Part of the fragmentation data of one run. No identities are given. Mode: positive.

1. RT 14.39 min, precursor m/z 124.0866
strong (>30%): 124.0864
medium (5-30%): 83.0593

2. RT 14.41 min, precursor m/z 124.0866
strong (>30%): 124.0869
weak (<5%): 116.8577

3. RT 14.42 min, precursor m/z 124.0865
strong (>30%): 124.0869
medium (5-30%): 123.9638 124.0379 123.0876
weak (<5%): 122.9756 123.0508

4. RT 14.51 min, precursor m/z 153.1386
strong (>30%): 153.1401
medium (5-30%): 135.0929 137.0727 111.0881 125.1073

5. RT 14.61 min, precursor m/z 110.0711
strong (>30%): 110.0720
medium (5-30%): 80.9349

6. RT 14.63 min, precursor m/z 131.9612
strong (>30%): 121.9668
medium (5-30%): 123.9616 131.9589 80.9417 97.0087 116.9703 102.9444

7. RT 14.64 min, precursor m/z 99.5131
strong (>30%): 97.0101 98.0058
medium (5-30%): 89.0044 87.9982 74.9402

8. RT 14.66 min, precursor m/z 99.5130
strong (>30%): 97.0099 88.0056
medium (5-30%): 98.0046 78.9999 89.0015 79.9971
weak (<5%): 90.0039 74.9421 92.9503 88.0622

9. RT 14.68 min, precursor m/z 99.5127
strong (>30%): 97.0107 88.0051
medium (5-30%): 98.0065 74.9378 87.0049
weak (<5%): 79.0036 83.9970 92.9490 97.0705

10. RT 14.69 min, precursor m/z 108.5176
strong (>30%): 87.0036 96.0112 86.0091
medium (5-30%): 85.0104 100.0150 98.0115 107.0145 90.9494 99.9554 105.0189 97.0070 95.0320

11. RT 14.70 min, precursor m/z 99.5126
strong (>30%): 97.0106 88.0040
medium (5-30%): 87.0053 96.0085 88.0236 80.9316 98.0054 88.0843 89.0086 82.0148 79.0224
weak (<5%): 96.0324

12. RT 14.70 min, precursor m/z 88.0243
strong (>30%): 77.9969 86.0073

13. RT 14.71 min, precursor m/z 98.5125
strong (>30%): 87.0052 96.0103 97.0108
medium (5-30%): 88.0050 89.9317 86.0068 78.0012
weak (<5%): 90.9492 87.9672 78.9991

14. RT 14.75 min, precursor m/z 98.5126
strong (>30%): 87.0042 96.0101
medium (5-30%): 97.0106 88.0255 88.0052 90.9450 95.0132 78.9994
weak (<5%): 82.0319

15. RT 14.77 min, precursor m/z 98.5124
strong (>30%): 87.0053 96.0112
medium (5-30%): 97.0101 86.0078 77.9989 82.9995 88.0058 88.0267
weak (<5%): 88.9520

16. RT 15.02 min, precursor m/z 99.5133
strong (>30%): 87.0053 96.0107
medium (5-30%): 97.0100 88.0053 86.0074 90.9478 77.9996 98.0061 89.0036
weak (<5%): 82.9931

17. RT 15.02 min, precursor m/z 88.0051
strong (>30%): 78.0006

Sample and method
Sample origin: Citrus sinensis
Mass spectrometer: maXis 4G
Study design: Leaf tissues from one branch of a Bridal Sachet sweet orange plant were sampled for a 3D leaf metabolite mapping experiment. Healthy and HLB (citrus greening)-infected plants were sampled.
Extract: ethanol (100%)
Material: leaf
Study: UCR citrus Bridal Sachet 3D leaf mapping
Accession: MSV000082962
